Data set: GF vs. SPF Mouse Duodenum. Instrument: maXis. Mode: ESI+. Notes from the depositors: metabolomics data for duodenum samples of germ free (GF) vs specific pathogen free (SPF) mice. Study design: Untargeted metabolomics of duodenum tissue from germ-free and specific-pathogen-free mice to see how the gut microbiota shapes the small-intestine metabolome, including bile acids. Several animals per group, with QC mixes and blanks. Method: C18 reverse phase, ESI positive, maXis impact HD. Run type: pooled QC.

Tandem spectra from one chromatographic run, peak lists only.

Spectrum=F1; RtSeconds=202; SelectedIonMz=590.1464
# mass | norm. int.
124.0841 | 0.074
186.0114 | 0.078
204.0393 | 0.115
279.0906 | 1.000
280.0902 | 0.208
281.0880 | 0.097
307.0804 | 0.213
307.1152 | 0.101
308.0879 | 0.056
309.1299 | 0.061
310.1102 | 0.391
311.1069 | 0.173
317.0632 | 0.064
341.7843 | 0.069
363.0374 | 0.068
437.1189 | 0.064
443.1199 | 0.052
560.1500 | 0.057
END

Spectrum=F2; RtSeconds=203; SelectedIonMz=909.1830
# mass | norm. int.
279.0904 | 0.192
301.0737 | 0.119
371.0239 | 0.087
389.0405 | 0.060
391.0334 | 0.057
465.0907 | 0.060
595.1235 | 0.248
604.1142 | 0.060
613.1321 | 1.000
614.1380 | 0.365
615.1307 | 0.151
616.1231 | 0.061
631.1384 | 0.316
632.0989 | 0.070
632.1447 | 0.156
633.0915 | 0.115
633.1469 | 0.139
634.0826 | 0.082
END

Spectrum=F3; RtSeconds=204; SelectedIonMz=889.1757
# mass | norm. int.
75.9677 | 0.088
279.0916 | 0.401
301.0721 | 0.400
302.0750 | 0.084
397.0852 | 0.087
465.0865 | 0.220
470.0036 | 0.112
473.0813 | 0.084
491.1092 | 0.141
544.1154 | 0.084
611.0925 | 1.000
612.0922 | 0.165
613.0948 | 0.168
615.0825 | 0.088
628.0994 | 0.091
629.1127 | 0.162
630.1014 | 0.127
631.1328 | 0.085
END

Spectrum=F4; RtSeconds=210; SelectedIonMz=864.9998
# mass | norm. int.
273.0203 | 0.057
360.9738 | 0.048
369.9694 | 0.053
378.9756 | 0.077
457.9887 | 0.048
481.9722 | 0.071
482.9729 | 0.070
592.9767 | 0.066
593.9760 | 0.071
594.9749 | 1.000
595.0418 | 0.099
595.9761 | 0.405
596.9722 | 0.195
611.9765 | 0.104
612.9841 | 0.223
613.0999 | 0.059
613.9923 | 0.073
614.9767 | 0.049
END

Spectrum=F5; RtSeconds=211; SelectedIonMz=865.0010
# mass | norm. int.
157.0181 | 0.059
271.0331 | 0.077
342.9594 | 0.071
358.9660 | 0.065
456.9791 | 0.076
481.9653 | 0.112
521.9114 | 0.076
578.9982 | 0.056
592.9736 | 0.106
594.9746 | 1.000
595.0531 | 0.119
595.9758 | 0.389
596.9780 | 0.223
597.9751 | 0.098
610.9851 | 0.059
612.9850 | 0.233
613.9869 | 0.106
614.9837 | 0.144
END

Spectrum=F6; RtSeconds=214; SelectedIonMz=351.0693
# mass | norm. int.
91.0494 | 0.099
103.0560 | 0.111
108.0428 | 0.138
131.0606 | 0.113
158.0759 | 0.138
172.0815 | 0.101
173.0947 | 1.000
174.0997 | 0.295
189.0711 | 0.113
205.0856 | 0.111
206.0863 | 0.111
214.1162 | 0.117
256.9402 | 0.138
261.8803 | 0.145
288.1123 | 0.124
310.8363 | 0.115
326.9905 | 0.101
351.0679 | 0.530
END

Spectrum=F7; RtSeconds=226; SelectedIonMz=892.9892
# mass | norm. int.
285.0183 | 1.000
286.0193 | 0.163
286.0323 | 0.164
287.0158 | 0.298
306.9995 | 0.390
377.0052 | 0.202
482.9883 | 0.141
483.9865 | 0.186
484.9833 | 0.226
606.9791 | 0.220
607.9932 | 0.250
608.9741 | 0.143
609.9745 | 0.154
624.9894 | 0.653
625.9948 | 0.238
626.9887 | 0.454
627.9935 | 0.151
646.9730 | 0.150
END

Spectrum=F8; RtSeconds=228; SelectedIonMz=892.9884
# mass | norm. int.
156.0091 | 0.430
157.0134 | 0.152
285.0212 | 1.000
286.0189 | 0.135
287.0206 | 0.201
288.0277 | 0.137
307.0001 | 0.177
328.9825 | 0.354
467.9846 | 0.126
482.9848 | 0.148
483.9867 | 0.124
606.9762 | 0.207
608.9782 | 0.209
624.9874 | 0.542
625.9946 | 0.135
626.9882 | 0.279
627.9763 | 0.199
628.9767 | 0.135
END

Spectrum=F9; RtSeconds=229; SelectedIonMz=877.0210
# mass | norm. int.
156.0110 | 0.039
285.0193 | 0.130
286.0299 | 0.025
287.0186 | 0.084
307.0028 | 1.000
308.0062 | 0.167
309.0011 | 0.372
310.0004 | 0.043
325.0143 | 0.026
327.0128 | 0.024
608.9702 | 0.023
609.0112 | 0.025
611.0143 | 0.038
613.0098 | 0.036
624.9899 | 0.052
626.0005 | 0.027
626.9862 | 0.043
627.9905 | 0.025
END

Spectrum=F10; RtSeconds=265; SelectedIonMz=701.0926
# mass | norm. int.
133.0879 | 0.034
299.7674 | 0.042
311.0751 | 0.108
333.0624 | 0.504
334.1102 | 0.045
352.2447 | 0.039
355.0450 | 1.000
356.0468 | 0.177
357.0384 | 0.042
357.1115 | 0.036
367.0371 | 0.034
385.0514 | 0.088
439.2325 | 0.034
517.5670 | 0.040
524.9738 | 0.035
647.9993 | 0.045
659.0988 | 0.059
660.0934 | 0.047
END

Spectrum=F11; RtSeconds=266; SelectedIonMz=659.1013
# mass | norm. int.
156.0107 | 0.082
156.0803 | 0.187
178.1233 | 0.121
295.0536 | 0.089
311.0821 | 0.305
314.0759 | 0.111
333.0615 | 0.125
334.0701 | 0.132
349.0370 | 1.000
350.8692 | 0.132
351.0299 | 0.138
367.0495 | 0.173
371.0421 | 0.140
377.0356 | 0.095
385.0426 | 0.185
386.0573 | 0.086
388.7118 | 0.082
409.0453 | 0.093
END

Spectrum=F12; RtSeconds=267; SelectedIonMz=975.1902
# mass | norm. int.
311.0833 | 0.046
312.0821 | 0.029
333.0609 | 0.113
334.0637 | 0.026
335.0611 | 0.022
355.0439 | 1.000
356.0487 | 0.190
357.0425 | 0.085
373.0605 | 0.025
513.0839 | 0.025
659.0947 | 0.031
660.1120 | 0.034
661.1053 | 0.031
663.0990 | 0.030
665.1105 | 0.065
681.0745 | 0.022
683.0936 | 0.021
687.1021 | 0.028
END

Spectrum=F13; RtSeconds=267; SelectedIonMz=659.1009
# mass | norm. int.
88.0417 | 0.109
311.0501 | 0.147
311.0775 | 0.299
333.0609 | 0.104
348.1490 | 0.104
349.0344 | 1.000
350.0376 | 0.147
351.0287 | 0.154
352.0265 | 0.102
352.2782 | 0.100
354.4118 | 0.095
468.9822 | 0.136
480.0368 | 0.115
494.0926 | 0.134
570.5049 | 0.100
642.5054 | 0.104
645.1837 | 0.100
659.0982 | 0.186
END

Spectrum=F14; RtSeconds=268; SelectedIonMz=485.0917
# mass | norm. int.
108.0407 | 0.061
156.0120 | 0.154
156.0740 | 0.217
157.0827 | 0.083
173.0555 | 0.063
220.0439 | 0.067
292.2604 | 0.065
311.0800 | 1.000
311.1508 | 0.061
312.0786 | 0.074
313.9667 | 0.055
330.0518 | 0.117
349.0310 | 0.150
367.0376 | 0.131
369.0194 | 0.062
374.0464 | 0.057
385.0492 | 0.673
386.0616 | 0.061
END

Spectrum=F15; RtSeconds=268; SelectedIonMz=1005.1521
# mass | norm. int.
311.0781 | 0.175
312.0852 | 0.051
313.0762 | 0.056
333.0579 | 0.247
333.1298 | 0.063
336.0824 | 0.067
355.0435 | 0.111
367.1011 | 0.053
505.9606 | 0.057
643.0093 | 0.054
659.1015 | 1.000
660.1046 | 0.349
660.2413 | 0.054
661.1042 | 0.169
681.0982 | 0.104
695.0813 | 0.110
697.0577 | 0.056
715.4935 | 0.052
END

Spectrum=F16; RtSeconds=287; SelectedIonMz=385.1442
# mass | norm. int.
73.8875 | 0.140
95.0861 | 0.158
109.0682 | 0.134
111.9519 | 0.134
145.0094 | 0.134
183.0779 | 0.147
186.1006 | 0.216
192.8886 | 0.134
197.0923 | 0.136
198.1048 | 0.938
199.1059 | 0.175
200.0840 | 0.125
204.0415 | 0.235
214.0986 | 1.000
228.9101 | 0.140
239.9207 | 0.127
274.9457 | 0.136
286.9801 | 0.140
END

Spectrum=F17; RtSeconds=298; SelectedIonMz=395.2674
# mass | norm. int.
105.0679 | 0.110
118.0867 | 1.000
119.0879 | 0.139
129.0689 | 0.133
150.9381 | 0.103
168.0223 | 0.110
189.9853 | 0.127
193.0940 | 0.103
204.1022 | 0.105
207.1064 | 0.141
220.0275 | 0.156
233.1581 | 0.124
234.1304 | 0.101
248.9798 | 0.127
310.1465 | 0.114
323.9783 | 0.143
337.1950 | 0.116
355.2022 | 0.101
END

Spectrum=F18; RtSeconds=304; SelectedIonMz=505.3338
# mass | norm. int.
177.0267 | 0.061
213.0180 | 0.073
213.9823 | 0.055
255.7753 | 0.081
256.8637 | 0.066
259.9857 | 0.063
280.9269 | 0.075
300.9247 | 0.068
302.7309 | 0.067
339.2219 | 0.083
344.9443 | 0.076
347.9487 | 0.063
349.9353 | 0.100
361.8753 | 0.061
385.0639 | 0.070
397.0292 | 0.056
433.2785 | 0.068
505.3343 | 1.000
END

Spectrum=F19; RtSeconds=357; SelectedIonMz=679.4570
# mass | norm. int.
174.0058 | 0.082
216.9905 | 0.086
260.2291 | 0.086
336.1258 | 0.231
337.1159 | 0.079
354.8643 | 0.084
358.7995 | 0.084
379.0410 | 0.082
386.9420 | 0.087
416.1022 | 0.086
426.0959 | 0.082
431.0304 | 0.076
458.8942 | 0.097
495.2502 | 0.095
503.8115 | 0.090
511.7938 | 0.076
609.0563 | 0.105
679.4601 | 1.000
END

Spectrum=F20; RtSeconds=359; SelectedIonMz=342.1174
# mass | norm. int.
184.1105 | 0.064
212.1084 | 0.082
268.0949 | 1.000
269.0998 | 0.133
286.1077 | 0.044
298.0764 | 0.060
305.0790 | 0.084
314.0853 | 0.146
315.0789 | 0.047
315.1019 | 0.062
316.0851 | 0.133
319.0944 | 0.105
328.0991 | 0.267
329.1024 | 0.098
333.1103 | 0.130
334.0967 | 0.112
335.0979 | 0.066
342.1167 | 0.178
END

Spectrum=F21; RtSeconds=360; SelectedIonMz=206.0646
# mass | norm. int.
82.9817 | 0.403
97.1261 | 0.314
100.9879 | 0.444
109.1322 | 0.250
138.8568 | 0.379
150.9769 | 0.274
156.0826 | 0.274
165.1204 | 0.444
184.1125 | 1.000
185.1175 | 0.476
185.1527 | 0.452
188.1509 | 0.314
193.1185 | 0.613
196.1107 | 0.298
END

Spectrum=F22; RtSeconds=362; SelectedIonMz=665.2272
# mass | norm. int.
336.1212 | 0.026
352.0952 | 1.000
353.0993 | 0.232
354.0923 | 0.112
END

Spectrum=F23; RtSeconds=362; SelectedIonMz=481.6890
# mass | norm. int.
117.1449 | 0.190
177.0854 | 0.165
236.8886 | 0.138
266.7643 | 0.158
311.1140 | 0.257
312.0966 | 0.146
313.1165 | 0.168
325.1249 | 1.000
325.1859 | 0.153
326.0539 | 0.158
326.1261 | 0.326
328.1211 | 0.220
333.1199 | 0.153
334.1253 | 0.281
336.1147 | 0.227
339.9170 | 0.151
342.1136 | 0.185
368.0702 | 0.138
END

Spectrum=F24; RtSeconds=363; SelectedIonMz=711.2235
# mass | norm. int.
268.0971 | 0.061
334.1075 | 0.037
336.1206 | 0.304
337.1241 | 0.079
338.1330 | 0.027
370.0750 | 0.029
388.0653 | 0.024
398.0924 | 0.685
399.0952 | 0.178
400.0999 | 0.046
416.1029 | 1.000
416.2050 | 0.024
417.1052 | 0.267
418.1028 | 0.069
419.7205 | 0.024
439.1262 | 0.025
489.6754 | 0.032
711.2255 | 0.071
END

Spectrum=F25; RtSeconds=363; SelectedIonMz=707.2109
# mass | norm. int.
61.9906 | 0.039
66.9406 | 0.039
202.1364 | 0.036
206.8437 | 0.032
289.0450 | 0.033
316.0818 | 0.051
335.8783 | 0.032
336.1217 | 1.000
337.1238 | 0.305
354.0461 | 0.036
391.0879 | 0.034
398.0915 | 0.449
408.0773 | 0.046
416.1010 | 0.620
417.1074 | 0.050
419.6512 | 0.034
450.0688 | 0.042
556.5341 | 0.034
END

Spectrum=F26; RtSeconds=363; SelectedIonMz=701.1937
# mass | norm. int.
268.1011 | 0.260
314.1437 | 0.669
336.1222 | 0.547
336.8380 | 0.168
388.0648 | 0.219
390.0746 | 0.190
392.0592 | 0.206
406.0728 | 1.000
407.0753 | 0.285
408.0695 | 0.363
412.0709 | 0.176
424.0840 | 0.859
425.0862 | 0.179
426.0729 | 0.228
434.0827 | 0.171
476.0352 | 0.182
477.1374 | 0.171
701.1960 | 0.303
END

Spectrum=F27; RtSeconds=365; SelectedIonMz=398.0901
# mass | norm. int.
169.0184 | 0.132
212.1111 | 0.235
223.1066 | 0.123
268.0964 | 0.150
268.9663 | 0.136
280.0667 | 0.308
298.0768 | 0.480
316.0878 | 0.537
318.0874 | 0.130
334.0982 | 1.000
335.0983 | 0.125
336.1189 | 0.443
337.1210 | 0.190
340.3196 | 0.125
346.1034 | 0.202
347.1030 | 0.146
360.0629 | 0.152
398.0891 | 0.312
END

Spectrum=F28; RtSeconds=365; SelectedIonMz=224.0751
# mass | norm. int.
84.9582 | 0.157
84.9975 | 0.163
90.8770 | 0.154
91.0533 | 0.234
97.9914 | 0.274
113.9928 | 0.172
116.9748 | 0.175
119.0457 | 0.182
177.9538 | 0.191
184.1096 | 0.637
185.1175 | 0.231
194.0925 | 0.157
195.0547 | 0.197
196.1111 | 0.197
201.0608 | 0.206
210.0577 | 0.209
212.1069 | 1.000
213.1198 | 0.169
END

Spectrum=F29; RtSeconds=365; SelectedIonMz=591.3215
# mass | norm. int.
91.0021 | 0.102
91.0609 | 0.120
133.9654 | 0.112
233.1330 | 0.201
278.1919 | 1.000
278.9782 | 0.115
279.1945 | 0.186
280.1944 | 0.087
332.2780 | 0.105
336.1185 | 0.221
343.0644 | 0.092
357.2432 | 0.124
361.8038 | 0.092
373.0862 | 0.092
406.0597 | 0.176
417.1094 | 0.102
420.9710 | 0.117
472.0268 | 0.087
END

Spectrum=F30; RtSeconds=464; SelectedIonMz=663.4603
# mass | norm. int.
89.0574 | 0.108
201.1338 | 0.132
251.0855 | 0.121
273.1879 | 0.164
291.2285 | 0.099
302.9281 | 0.152
313.1325 | 0.105
345.2398 | 0.128
351.0033 | 0.139
365.1384 | 0.096
367.3068 | 0.135
395.2093 | 0.099
400.2202 | 0.114
498.8450 | 0.103
506.2154 | 0.139
584.9001 | 0.105
607.2629 | 0.105
663.4627 | 1.000
END

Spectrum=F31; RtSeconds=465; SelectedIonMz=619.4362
# mass | norm. int.
75.0177 | 0.091
184.0726 | 0.091
206.9147 | 0.146
217.0875 | 0.128
253.2131 | 0.088
287.9572 | 0.088
323.2701 | 0.088
350.1884 | 0.106
384.8340 | 0.161
385.1928 | 0.119
401.2390 | 0.139
413.3461 | 0.082
414.1993 | 0.086
424.0843 | 0.082
427.1971 | 0.095
554.5745 | 0.130
599.9765 | 0.128
619.4360 | 1.000
END

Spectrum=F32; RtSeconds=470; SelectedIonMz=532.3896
# mass | norm. int.
104.9962 | 0.426
123.1227 | 0.357
175.1459 | 0.374
203.1348 | 0.365
218.9071 | 0.591
222.8807 | 0.357
289.9100 | 0.400
314.7949 | 0.409
315.3242 | 0.583
319.9333 | 0.478
337.1910 | 0.391
343.2260 | 0.348
368.8360 | 0.357
397.1876 | 0.487
404.2867 | 0.469
408.1850 | 0.400
526.1994 | 0.383
532.3859 | 1.000
END

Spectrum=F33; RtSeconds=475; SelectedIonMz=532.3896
# mass | norm. int.
117.0910 | 0.554
143.0195 | 0.333
175.1327 | 0.221
233.1699 | 0.205
245.0835 | 0.231
317.0348 | 0.200
354.0786 | 0.226
373.2661 | 0.210
379.2155 | 0.200
436.2210 | 0.205
440.9335 | 0.190
451.0041 | 0.200
463.1884 | 0.210
471.2446 | 0.272
476.2028 | 0.287
489.9827 | 0.221
506.3627 | 0.210
532.3832 | 1.000
END

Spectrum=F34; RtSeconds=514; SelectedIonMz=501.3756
# mass | norm. int.
122.0664 | 0.100
133.9700 | 0.149
174.9962 | 0.086
184.8908 | 0.081
193.1631 | 0.097
195.1130 | 0.106
202.0400 | 0.127
213.0096 | 0.134
274.9390 | 0.131
300.8837 | 0.097
304.1614 | 0.095
322.0206 | 0.109
342.3064 | 0.091
387.2949 | 0.095
388.4145 | 0.122
403.9995 | 0.149
413.2696 | 0.131
501.3754 | 1.000
END

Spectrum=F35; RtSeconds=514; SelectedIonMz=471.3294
# mass | norm. int.
130.0804 | 0.077
161.1323 | 0.149
189.0685 | 0.121
189.1341 | 0.113
194.9853 | 0.143
245.9685 | 0.089
255.1275 | 0.087
266.7378 | 0.083
275.1170 | 0.147
329.1115 | 0.077
377.2252 | 0.087
393.0629 | 0.089
398.9729 | 0.095
416.1924 | 0.083
445.2147 | 0.077
455.3465 | 0.083
469.3228 | 0.077
471.3264 | 1.000
END

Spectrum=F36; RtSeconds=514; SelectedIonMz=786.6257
# mass | norm. int.
86.1035 | 0.059
107.9685 | 0.056
125.0004 | 0.063
146.9836 | 0.057
184.0736 | 1.000
216.0200 | 0.056
221.1749 | 0.063
259.0222 | 0.058
376.0871 | 0.063
395.3543 | 0.160
396.3531 | 0.132
421.3178 | 0.058
448.8333 | 0.057
454.2401 | 0.061
599.4901 | 0.060
604.8315 | 0.068
649.5390 | 0.080
673.6096 | 0.057
END

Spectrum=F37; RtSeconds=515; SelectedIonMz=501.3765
# mass | norm. int.
167.0909 | 0.091
168.0764 | 0.107
169.9993 | 0.138
171.0116 | 0.143
184.8853 | 0.091
195.1185 | 0.116
261.1861 | 0.100
265.1525 | 0.111
268.7642 | 0.102
277.9863 | 0.100
299.0658 | 0.116
299.9018 | 0.104
303.1256 | 0.118
372.1499 | 0.159
454.2739 | 0.150
457.2785 | 0.118
460.1693 | 0.116
501.3767 | 1.000
END

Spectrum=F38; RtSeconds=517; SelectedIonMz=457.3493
# mass | norm. int.
103.0744 | 0.088
108.0927 | 0.090
118.9808 | 0.070
123.1230 | 0.075
133.0882 | 0.095
162.0523 | 0.112
168.9825 | 0.082
171.0067 | 0.098
187.1522 | 0.077
199.0255 | 0.113
258.0126 | 0.090
289.9074 | 0.097
340.9805 | 0.087
357.1348 | 0.073
367.2582 | 0.098
384.8192 | 0.070
415.3383 | 0.068
457.3494 | 1.000
END

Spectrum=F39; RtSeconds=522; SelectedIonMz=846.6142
# mass | norm. int.
80.0992 | 0.175
124.9995 | 0.170
149.1460 | 0.175
164.9318 | 0.133
173.1629 | 0.131
176.1156 | 0.143
184.0731 | 1.000
239.0869 | 0.143
325.1996 | 0.147
456.7559 | 0.133
554.1302 | 0.133
585.4949 | 0.161
661.6057 | 0.402
661.6555 | 0.274
663.6328 | 0.193
825.5724 | 0.147
844.6056 | 0.175
844.6672 | 0.333
END

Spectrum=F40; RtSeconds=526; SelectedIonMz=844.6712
# mass | norm. int.
176.0652 | 0.065
184.0731 | 1.000
185.0748 | 0.214
186.0785 | 0.064
245.1894 | 0.059
341.3063 | 0.080
456.1692 | 0.059
546.3890 | 0.059
570.4120 | 0.083
593.3967 | 0.066
642.3768 | 0.057
659.4446 | 0.057
661.6116 | 0.157
662.6025 | 0.141
754.5096 | 0.064
824.5820 | 0.064
842.5764 | 0.074
844.6641 | 0.086
END

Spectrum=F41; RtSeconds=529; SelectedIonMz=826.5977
# mass | norm. int.
115.0798 | 0.128
146.9763 | 0.161
164.0064 | 0.112
184.0744 | 1.000
185.0773 | 0.238
302.1539 | 0.126
307.9205 | 0.110
309.3103 | 0.130
471.1417 | 0.121
543.2762 | 0.112
550.8547 | 0.121
556.7490 | 0.117
557.2556 | 0.168
641.5005 | 0.161
684.5133 | 0.112
770.4867 | 0.124
781.5005 | 0.138
824.6015 | 0.130
END

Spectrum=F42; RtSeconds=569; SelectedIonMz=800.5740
# mass | norm. int.
120.0846 | 0.062
141.8170 | 0.079
184.0348 | 0.071
184.0729 | 1.000
185.0777 | 0.061
211.1423 | 0.081
256.9562 | 0.061
258.1717 | 0.071
266.8448 | 0.060
277.2221 | 0.082
293.1787 | 0.060
325.0202 | 0.063
361.2820 | 0.067
437.3390 | 0.062
447.8439 | 0.079
743.4644 | 0.066
784.5991 | 0.122
800.5767 | 0.155
END

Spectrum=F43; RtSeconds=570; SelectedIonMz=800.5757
# mass | norm. int.
87.0466 | 0.094
104.1120 | 0.100
162.0948 | 0.076
176.1364 | 0.075
179.9984 | 0.073
184.0730 | 1.000
185.0805 | 0.080
241.1040 | 0.073
254.9937 | 0.070
361.2477 | 0.080
427.1350 | 0.075
438.1954 | 0.070
530.3293 | 0.072
538.9705 | 0.074
596.4608 | 0.089
634.3632 | 0.072
785.5914 | 0.070
800.5798 | 0.117
END

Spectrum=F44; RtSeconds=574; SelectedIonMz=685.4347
# mass | norm. int.
133.0847 | 0.106
160.0338 | 0.041
184.0715 | 0.078
198.0979 | 0.050
209.1913 | 0.045
256.9307 | 0.069
331.3074 | 0.044
335.1938 | 0.053
338.0532 | 0.048
376.9817 | 0.054
495.2686 | 0.041
554.7897 | 0.051
579.7102 | 0.045
595.5538 | 0.059
603.8975 | 0.050
679.0941 | 0.044
683.3995 | 0.041
685.4343 | 1.000
END

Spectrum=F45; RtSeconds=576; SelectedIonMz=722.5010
# mass | norm. int.
117.0904 | 0.108
117.9313 | 0.124
157.1052 | 0.137
159.1374 | 0.127
175.1375 | 0.124
184.8896 | 0.108
229.1415 | 0.107
233.1671 | 0.124
332.8796 | 0.120
339.1506 | 0.112
507.3568 | 0.118
551.3247 | 0.162
585.8672 | 0.108
591.8486 | 0.113
607.3938 | 0.218
663.4480 | 0.107
685.4335 | 1.000
686.4382 | 0.142
END

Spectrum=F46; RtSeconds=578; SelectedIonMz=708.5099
# mass | norm. int.
107.0864 | 0.172
117.0889 | 0.167
175.1436 | 0.156
222.1606 | 0.134
291.2118 | 0.137
300.7909 | 0.145
440.1919 | 0.134
455.3129 | 0.151
495.2624 | 0.446
551.3264 | 0.616
552.3342 | 0.263
607.3860 | 0.602
608.3998 | 0.656
663.1622 | 0.277
663.4592 | 1.000
663.5565 | 0.204
664.4526 | 0.323
705.4133 | 0.183
END

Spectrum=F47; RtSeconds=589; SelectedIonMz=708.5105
# mass | norm. int.
114.0649 | 0.077
439.2037 | 0.081
440.2062 | 0.090
453.3973 | 0.078
495.2642 | 0.527
495.3233 | 0.075
496.2669 | 0.275
516.7627 | 0.078
551.3287 | 0.951
552.3316 | 0.558
553.3406 | 0.151
554.3422 | 0.101
607.3953 | 0.575
608.3947 | 0.465
609.4039 | 0.190
663.4510 | 1.000
664.4583 | 0.273
665.4614 | 0.094
END

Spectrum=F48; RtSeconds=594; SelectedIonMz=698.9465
# mass | norm. int.
115.0797 | 0.161
145.0881 | 0.270
156.0902 | 0.156
185.1122 | 0.161
200.1242 | 0.202
203.1310 | 0.315
208.9124 | 0.164
215.1441 | 0.151
229.1467 | 0.189
258.1619 | 0.184
307.2194 | 0.144
313.1887 | 0.159
319.0911 | 0.186
319.2018 | 0.151
338.1553 | 0.166
441.3093 | 0.179
493.2620 | 0.144
698.9449 | 1.000
END

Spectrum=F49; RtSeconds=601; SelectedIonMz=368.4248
# mass | norm. int.
95.0841 | 0.059
107.0843 | 0.064
123.1140 | 0.073
175.9758 | 0.031
183.1820 | 0.141
184.8908 | 0.050
194.0898 | 0.067
207.0264 | 0.042
213.1170 | 0.098
246.1837 | 0.072
299.7126 | 0.069
324.3282 | 0.287
324.3706 | 0.089
325.3263 | 0.116
325.3561 | 0.082
349.3113 | 0.068
368.4250 | 1.000
END

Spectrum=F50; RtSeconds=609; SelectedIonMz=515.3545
# mass | norm. int.
117.0886 | 0.106
120.0041 | 0.130
174.0116 | 0.097
181.9537 | 0.097
185.8923 | 0.153
189.9306 | 0.100
232.9488 | 0.122
257.2689 | 0.095
279.2074 | 0.124
342.3212 | 0.106
347.1710 | 0.102
379.7894 | 0.128
406.8333 | 0.122
432.9979 | 0.108
469.3200 | 0.161
513.4109 | 0.684
513.4922 | 0.122
515.3564 | 1.000
END

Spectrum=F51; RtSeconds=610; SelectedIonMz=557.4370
# mass | norm. int.
138.9133 | 0.200
141.0818 | 0.262
157.0633 | 0.182
179.0720 | 0.193
184.8827 | 0.178
186.8910 | 0.189
221.0036 | 0.222
242.9042 | 0.171
279.2805 | 0.175
282.0379 | 0.269
298.2827 | 0.193
311.1942 | 0.211
511.7997 | 0.167
512.9876 | 0.207
513.1812 | 0.171
535.0192 | 0.171
554.8607 | 0.211
557.4359 | 1.000
END

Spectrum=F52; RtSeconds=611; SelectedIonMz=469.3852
# mass | norm. int.
122.1060 | 0.056
135.1253 | 0.074
156.0682 | 0.069
184.8909 | 0.094
235.1111 | 0.057
256.2370 | 0.059
285.8129 | 0.063
304.9769 | 0.071
314.0342 | 0.074
353.1936 | 0.085
354.9778 | 0.058
371.1577 | 0.076
381.3369 | 0.067
425.2771 | 0.056
443.0116 | 0.074
467.3873 | 0.069
467.7957 | 0.076
469.3850 | 1.000
END

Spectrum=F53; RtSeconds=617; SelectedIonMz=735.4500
# mass | norm. int.
87.0448 | 0.141
131.0387 | 0.186
184.0730 | 0.359
247.8641 | 0.154
295.0364 | 0.139
295.2311 | 0.139
313.2787 | 0.194
316.7093 | 0.139
323.9922 | 0.149
408.2692 | 0.141
413.7581 | 0.149
475.3791 | 0.139
599.5010 | 0.270
642.8024 | 0.134
646.9821 | 0.175
653.9277 | 0.147
665.5381 | 0.131
735.4458 | 1.000
END

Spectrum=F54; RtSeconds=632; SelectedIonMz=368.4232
# mass | norm. int.
82.9453 | 0.061
83.0831 | 0.057
111.1223 | 0.080
118.0888 | 0.041
134.0204 | 0.048
176.0678 | 0.045
183.1898 | 0.061
184.1756 | 0.124
184.8985 | 0.053
202.1326 | 0.064
239.2002 | 0.064
250.0595 | 0.055
267.1205 | 0.075
324.3268 | 0.305
325.3317 | 0.109
327.2383 | 0.074
349.3254 | 0.041
368.4220 | 1.000
END

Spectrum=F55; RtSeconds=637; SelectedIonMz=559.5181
# mass | norm. int.
107.9656 | 0.065
158.9620 | 0.064
182.9659 | 0.068
184.9097 | 0.064
194.1673 | 0.078
215.1706 | 0.063
216.9178 | 0.073
284.8161 | 0.096
286.8082 | 0.067
298.9421 | 0.068
371.1650 | 0.071
442.2960 | 0.062
464.6962 | 0.068
515.3212 | 0.102
515.3944 | 0.078
547.4589 | 0.063
557.4262 | 0.158
559.5137 | 1.000
END

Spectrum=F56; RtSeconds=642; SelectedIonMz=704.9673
# mass | norm. int.
157.1268 | 0.232
166.1284 | 0.123
177.1118 | 0.133
184.0751 | 0.178
189.0709 | 0.180
204.8921 | 0.141
215.1666 | 0.156
226.9499 | 0.141
235.1594 | 0.139
264.1802 | 0.205
295.2071 | 0.146
316.7163 | 0.131
362.9195 | 0.129
371.1835 | 0.148
424.7636 | 0.127
701.1559 | 0.119
703.4422 | 0.119
704.9663 | 1.000
END

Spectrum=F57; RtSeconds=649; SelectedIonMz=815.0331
# mass | norm. int.
87.0440 | 0.414
132.9640 | 0.126
145.0881 | 0.254
200.1188 | 0.310
203.1288 | 0.378
205.1398 | 0.142
214.1364 | 0.159
229.1402 | 0.150
261.1658 | 0.135
290.2790 | 0.146
294.2039 | 0.150
441.8273 | 0.137
467.8805 | 0.130
596.8881 | 0.148
701.8616 | 0.150
786.0073 | 0.139
812.5462 | 0.327
815.0305 | 1.000
END

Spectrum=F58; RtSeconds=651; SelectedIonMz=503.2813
# mass | norm. int.
81.0448 | 0.148
98.9587 | 0.105
132.9870 | 0.122
169.0778 | 0.116
194.0841 | 0.112
274.9883 | 0.105
284.2721 | 0.110
339.2898 | 0.120
353.2230 | 0.128
399.2287 | 0.120
411.2796 | 0.116
457.2751 | 0.221
457.5292 | 0.105
459.2912 | 0.120
459.3721 | 0.112
501.2590 | 0.126
501.3781 | 0.241
503.2790 | 1.000
END

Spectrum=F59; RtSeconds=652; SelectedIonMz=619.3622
# mass | norm. int.
93.0694 | 0.127
164.9702 | 0.102
282.2817 | 0.105
286.0649 | 0.118
306.8125 | 0.113
315.1801 | 0.102
326.7718 | 0.113
344.7678 | 0.113
355.0451 | 0.102
480.9570 | 0.098
553.4476 | 0.098
559.5307 | 0.169
594.3764 | 0.140
594.4491 | 0.105
616.5787 | 0.132
617.4089 | 0.214
617.4671 | 0.113
619.3648 | 1.000
END

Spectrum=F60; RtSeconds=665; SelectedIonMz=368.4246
# mass | norm. int.
82.9456 | 0.117
125.1004 | 0.103
134.0276 | 0.131
158.9620 | 0.070
163.0557 | 0.076
179.0134 | 0.094
183.1838 | 0.130
184.2076 | 0.095
213.0154 | 0.095
229.1206 | 0.133
267.1438 | 0.070
324.0643 | 0.067
324.3264 | 0.439
324.3936 | 0.124
325.3257 | 0.126
349.3133 | 0.079
366.3745 | 0.081
368.4254 | 1.000
END

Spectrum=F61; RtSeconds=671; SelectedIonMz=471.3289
# mass | norm. int.
107.9707 | 0.087
137.0966 | 0.107
176.0709 | 0.143
184.9883 | 0.139
230.1811 | 0.107
240.9163 | 0.089
242.2851 | 0.172
248.8295 | 0.096
265.7779 | 0.110
269.8148 | 0.121
288.8961 | 0.116
321.1404 | 0.116
342.3214 | 0.105
343.2194 | 0.089
425.2771 | 0.096
433.2670 | 0.105
469.3146 | 0.134
471.3260 | 1.000
END

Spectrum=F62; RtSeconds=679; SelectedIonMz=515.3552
# mass | norm. int.
90.9763 | 0.153
132.9893 | 0.113
174.9331 | 0.102
184.8825 | 0.111
184.9016 | 0.111
184.9759 | 0.106
185.8867 | 0.113
197.0754 | 0.132
208.9643 | 0.104
275.2686 | 0.130
283.2587 | 0.119
309.9154 | 0.113
376.4070 | 0.128
441.2973 | 0.109
447.2974 | 0.109
469.3873 | 0.143
474.0240 | 0.106
515.3528 | 1.000
END

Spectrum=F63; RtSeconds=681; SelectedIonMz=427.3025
# mass | norm. int.
90.9761 | 0.213
135.0050 | 0.114
158.9588 | 0.095
176.0786 | 0.125
203.0443 | 0.092
206.9005 | 0.095
217.0788 | 0.106
226.9522 | 0.111
231.0653 | 0.114
239.1022 | 0.092
253.2543 | 0.097
253.8969 | 0.099
284.8153 | 0.092
324.3218 | 0.088
357.1416 | 0.088
367.3392 | 0.090
425.2848 | 0.088
427.3006 | 1.000
END

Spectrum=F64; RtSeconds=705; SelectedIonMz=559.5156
# mass | norm. int.
120.9881 | 0.124
162.9849 | 0.148
183.0625 | 0.129
196.0357 | 0.131
216.9176 | 0.131
220.9530 | 0.122
231.0712 | 0.122
238.9339 | 0.155
286.1082 | 0.196
307.0174 | 0.148
307.2125 | 0.134
313.0762 | 0.153
338.9125 | 0.141
357.1414 | 0.122
457.2749 | 0.143
503.1386 | 0.155
515.3157 | 0.236
559.5123 | 1.000
END

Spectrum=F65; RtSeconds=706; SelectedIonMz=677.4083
# mass | norm. int.
189.0495 | 0.159
206.9064 | 0.116
226.9523 | 0.178
243.2886 | 0.116
254.8832 | 0.166
261.0322 | 0.131
282.8431 | 0.138
298.8702 | 0.116
323.9535 | 0.152
379.1544 | 0.169
471.2587 | 0.133
495.2747 | 0.154
536.8924 | 0.128
616.5082 | 0.121
632.3986 | 0.121
640.8095 | 0.133
641.4135 | 0.116
677.4050 | 1.000
END

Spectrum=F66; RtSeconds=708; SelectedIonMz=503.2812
# mass | norm. int.
135.0791 | 0.150
136.0929 | 0.155
160.0316 | 0.107
252.8709 | 0.126
316.8409 | 0.103
321.1403 | 0.103
336.9897 | 0.143
346.7823 | 0.105
399.2323 | 0.157
411.2719 | 0.119
437.1941 | 0.112
443.7565 | 0.126
457.2764 | 0.229
458.2764 | 0.141
460.2848 | 0.105
501.3478 | 0.150
501.4509 | 0.105
503.2831 | 1.000
END

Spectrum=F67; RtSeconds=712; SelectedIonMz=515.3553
# mass | norm. int.
80.9447 | 0.124
152.0808 | 0.152
175.0384 | 0.152
216.9179 | 0.124
245.0746 | 0.138
255.0990 | 0.134
283.2594 | 0.192
304.9733 | 0.124
318.7899 | 0.218
353.2569 | 0.129
355.2961 | 0.134
367.2426 | 0.136
381.2629 | 0.129
426.7991 | 0.126
470.3528 | 0.131
471.3377 | 0.155
513.4133 | 0.157
515.3508 | 1.000
END

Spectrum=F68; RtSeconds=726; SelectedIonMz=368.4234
# mass | norm. int.
80.9481 | 0.122
135.1203 | 0.086
176.0625 | 0.116
176.0889 | 0.088
183.1834 | 0.097
184.1884 | 0.082
213.1086 | 0.123
233.2233 | 0.095
241.0453 | 0.093
267.2700 | 0.088
278.8051 | 0.082
324.3277 | 0.517
324.8335 | 0.129
324.9553 | 0.086
325.3285 | 0.115
349.2992 | 0.109
366.4080 | 0.106
368.4247 | 1.000
END

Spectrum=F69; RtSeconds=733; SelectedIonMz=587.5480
# mass | norm. int.
90.9772 | 0.122
92.9809 | 0.116
148.9879 | 0.120
160.0311 | 0.128
188.8986 | 0.147
188.9369 | 0.151
200.9757 | 0.124
205.1282 | 0.101
210.9022 | 0.105
216.9212 | 0.288
269.9870 | 0.139
280.0110 | 0.126
317.9236 | 0.101
354.9691 | 0.130
427.1963 | 0.126
452.9984 | 0.124
519.2679 | 0.101
587.5443 | 1.000
END

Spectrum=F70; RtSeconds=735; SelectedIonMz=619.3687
# mass | norm. int.
117.0914 | 0.158
162.0502 | 0.137
200.9489 | 0.123
216.9229 | 0.188
284.0389 | 0.123
284.9609 | 0.158
298.0333 | 0.148
317.9257 | 0.135
351.0090 | 0.148
399.2446 | 0.137
415.9752 | 0.160
489.7612 | 0.160
559.3953 | 0.128
570.9448 | 0.139
574.3746 | 0.162
617.4264 | 0.195
617.5029 | 0.132
619.3712 | 1.000
END

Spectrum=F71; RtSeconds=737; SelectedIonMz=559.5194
# mass | norm. int.
80.9486 | 0.190
90.9775 | 0.250
97.1268 | 0.136
117.9621 | 0.136
158.9653 | 0.282
206.8901 | 0.161
216.9299 | 0.153
226.9675 | 0.187
254.9858 | 0.139
284.8068 | 0.139
312.2907 | 0.151
315.1355 | 0.146
346.9207 | 0.153
382.7488 | 0.158
415.2460 | 0.141
515.3212 | 0.319
557.1693 | 0.146
559.5170 | 1.000
END

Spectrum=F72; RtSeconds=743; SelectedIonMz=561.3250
# mass | norm. int.
82.9455 | 0.172
90.9792 | 0.153
135.0015 | 0.199
150.1306 | 0.212
158.9615 | 0.196
162.9933 | 0.167
188.9780 | 0.159
198.0754 | 0.153
204.0678 | 0.169
221.0681 | 0.169
226.9578 | 0.325
282.2777 | 0.202
287.1479 | 0.169
310.3071 | 0.148
558.7809 | 0.212
559.3774 | 1.000
559.5175 | 0.726
561.3281 | 0.984
END

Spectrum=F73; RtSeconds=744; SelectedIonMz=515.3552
# mass | norm. int.
127.0420 | 0.088
134.9979 | 0.107
162.0467 | 0.097
176.0732 | 0.091
177.0187 | 0.079
185.8865 | 0.084
218.9217 | 0.109
221.0061 | 0.082
226.9545 | 0.084
242.8614 | 0.111
256.2570 | 0.089
263.8493 | 0.081
359.1764 | 0.088
389.4449 | 0.084
470.3734 | 0.091
513.4234 | 0.103
513.5195 | 0.082
515.3513 | 1.000
END

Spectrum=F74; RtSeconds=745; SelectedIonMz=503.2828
# mass | norm. int.
115.9623 | 0.140
132.9963 | 0.156
135.0029 | 0.143
172.0375 | 0.136
176.0682 | 0.159
184.8909 | 0.228
204.9837 | 0.138
224.1442 | 0.149
245.0747 | 0.131
252.8769 | 0.145
253.0016 | 0.147
301.0046 | 0.152
397.9573 | 0.198
401.2435 | 0.129
411.2719 | 0.126
457.2819 | 0.430
501.3310 | 0.269
503.2836 | 1.000
END
